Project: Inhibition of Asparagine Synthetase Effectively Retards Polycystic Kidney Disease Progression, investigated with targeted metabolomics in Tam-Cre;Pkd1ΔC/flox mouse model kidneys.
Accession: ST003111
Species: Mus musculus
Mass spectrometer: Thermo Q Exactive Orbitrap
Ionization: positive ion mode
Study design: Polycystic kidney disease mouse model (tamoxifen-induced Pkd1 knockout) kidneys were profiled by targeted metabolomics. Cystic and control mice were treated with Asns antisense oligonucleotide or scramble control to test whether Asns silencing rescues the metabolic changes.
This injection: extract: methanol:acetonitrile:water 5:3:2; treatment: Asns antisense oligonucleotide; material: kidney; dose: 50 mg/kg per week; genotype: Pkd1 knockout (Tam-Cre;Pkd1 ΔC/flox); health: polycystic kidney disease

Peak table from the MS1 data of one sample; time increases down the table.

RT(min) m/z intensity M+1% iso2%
3.80 140.951 6.1e5 - -
3.80 129.536 6.0e5 - -
3.80 419.756 5.2e5 48 -
3.80 84.081 3.5e5 - -
3.80 106.520 3.3e5 - -
3.80 451.261 3.2e5 - -
3.80 495.727 2.6e5 - -
3.80 496.340 2.5e5 - -
3.80 113.029 2.4e5 - -
3.80 442.748 2.4e5 - -
3.80 432.746 2.4e5 - -
3.80 155.003 1.9e5 - -
3.80 102.533 1.6e5 - -
3.81 138.995 1.4e6 - -
3.81 411.740 1.2e6 49 -
3.81 161.494 9.2e5 - -
3.81 191.001 7.8e5 - -
3.81 409.724 7.0e5 48 -
3.81 127.972 6.8e5 - -
3.81 443.756 6.3e5 57 -
3.81 125.964 6.2e5 - -
3.81 429.750 5.6e5 - -
3.81 166.991 4.8e5 - -
3.81 193.504 4.6e5 - -
3.81 464.314 3.5e5 - -
3.81 349.595 3.3e5 - -
3.81 428.269 3.0e5 - -
3.81 126.031 2.9e5 - -
3.81 197.992 2.5e5 - -
3.81 412.777 2.4e5 - -
3.81 150.991 1.6e5 - -
3.81 178.991 1.4e6 - -
3.81 418.748 8.4e5 - -
3.81 165.983 7.5e5 - -
3.81 444.764 5.3e5 72 -
3.81 406.748 5.3e5 60 -
3.81 117.026 5.0e5 - -
3.81 150.988 4.3e5 - -
3.81 411.758 4.2e5 - -
3.81 203.022 3.8e5 - -
3.81 351.283 2.4e5 - -
3.82 288.633 1.1e6 - -
3.82 300.633 8.7e5 - -
3.82 408.257 6.8e5 - -
3.82 181.996 6.6e5 - -
3.82 131.035 5.9e5 - -
3.82 301.631 4.3e5 - -
3.82 291.647 4.3e5 - -
3.82 289.631 3.8e5 - -
3.82 383.167 2.4e5 - -
3.82 96.961 2.1e5 - -
3.82 341.924 1.8e5 - -
3.82 422.751 4.6e5 - -
3.82 259.620 2.5e5 - -
3.83 494.324 3.6e5 - -
3.83 154.986 3.2e5 - -
3.83 92.006 2.6e5 - -
3.83 819.610 1.4e5 - -
3.83 274.625 4.4e5 - -
3.83 496.723 3.6e5 - -
3.83 441.189 1.8e5 - -
3.83 117.028 5.4e5 - -
3.83 415.171 1.9e5 - -
3.83 290.913 1.5e5 - -
3.83 502.293 1.5e5 - -
3.84 78.500 1.5e5 - -
3.84 111.023 4.6e5 - -
3.84 133.033 1.9e5 - -
3.84 82.022 1.2e5 - -
3.85 98.510 5.1e5 - -
3.85 131.035 4.3e5 - -
3.85 121.065 1.6e5 - -
3.85 153.959 1.1e5 - -
3.86 524.371 8.9e5 28 -
3.86 167.013 6.7e5 - -
3.86 177.981 1.5e5 - -
3.86 101.071 1.4e5 - -
3.86 155.003 1.1e5 - -
3.86 187.984 9.7e4 - -
3.86 310.664 2.2e5 - -
3.86 154.486 1.7e5 - -
3.86 161.995 1.1e5 - -
3.87 143.959 3.2e5 - -
3.87 139.018 1.8e5 - -
3.87 330.675 2.3e5 - -
3.87 113.966 1.6e5 - -
3.87 145.986 1.4e5 - -
3.87 102.092 1.3e5 - -
3.87 104.030 1.3e5 - -
3.87 93.004 1.1e5 - -
3.88 149.988 1.0e6 - -
3.88 182.980 3.0e5 - -
3.88 112.021 1.6e5 - -
3.88 271.227 1.2e5 - -
3.88 99.015 1.1e5 - -
3.88 164.993 1.0e5 - -
3.88 113.029 3.7e5 - -
3.88 174.957 3.0e5 - -
3.88 131.023 3.0e5 - -
3.88 94.547 2.5e5 - -
